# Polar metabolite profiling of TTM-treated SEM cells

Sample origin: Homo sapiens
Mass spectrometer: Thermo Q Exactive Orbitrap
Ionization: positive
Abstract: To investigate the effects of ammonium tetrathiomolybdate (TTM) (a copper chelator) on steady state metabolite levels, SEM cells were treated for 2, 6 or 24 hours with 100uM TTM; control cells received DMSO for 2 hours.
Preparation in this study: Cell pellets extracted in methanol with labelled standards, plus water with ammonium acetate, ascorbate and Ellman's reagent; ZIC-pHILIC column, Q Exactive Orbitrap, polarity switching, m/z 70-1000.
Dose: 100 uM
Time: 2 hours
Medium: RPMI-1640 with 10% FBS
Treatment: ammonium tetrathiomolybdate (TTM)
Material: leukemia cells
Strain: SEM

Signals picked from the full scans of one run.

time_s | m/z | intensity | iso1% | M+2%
569 | 213.099 | 1.3e6 | - | -
570 | 148.061 | 2.6e8 | 0 | 1
570 | 149.064 | 1.5e7 | 2 | -
570 | 102.055 | 1.2e7 | 5 | -
570 | 154.075 | 3.1e6 | - | -
570 | 76.040 | 2.4e6 | - | -
570 | 216.064 | 1.4e6 | - | -
571 | 104.107 | 2.4e6 | - | -
573 | 399.145 | 1.1e7 | 18 | -
573 | 270.149 | 3.8e6 | 11 | 5
573 | 184.082 | 1.9e6 | - | -
574 | 186.078 | 2.1e6 | - | -
574 | 340.029 | 1.1e6 | - | -
574 | 184.081 | 1.1e6 | - | -
575 | 206.056 | 2.6e6 | - | -
576 | 262.051 | 1.1e7 | - | -
576 | 367.140 | 9.3e6 | 13 | 3
576 | 125.000 | 1.5e6 | - | -
578 | 74.097 | 7.1e6 | - | -
578 | 139.123 | 4.3e6 | - | -
578 | 118.087 | 3.6e6 | - | -
579 | 134.045 | 2.6e6 | - | -
579 | 176.103 | 2.0e6 | 7 | -
581 | 159.077 | 1.8e6 | - | -
581 | 118.050 | 1.2e6 | - | -
582 | 136.061 | 2.4e7 | 5 | 1
582 | 104.107 | 2.0e7 | - | -
582 | 688.136 | 3.5e6 | 28 | -
583 | 527.053 | 1.9e6 | 23 | 9
584 | 505.071 | 4.8e7 | 19 | 8
584 | 176.056 | 1.9e6 | - | -
585 | 508.074 | 6.8e6 | 18 | 9
585 | 222.098 | 2.5e6 | 9 | -
585 | 200.056 | 2.0e6 | - | -
585 | 306.076 | 1.2e6 | - | -
586 | 184.074 | 2.6e8 | 5 | -
586 | 220.082 | 4.3e6 | 11 | -
586 | 328.124 | 4.2e6 | - | -
586 | 194.066 | 1.4e6 | - | -
587 | 139.123 | 4.3e6 | - | -
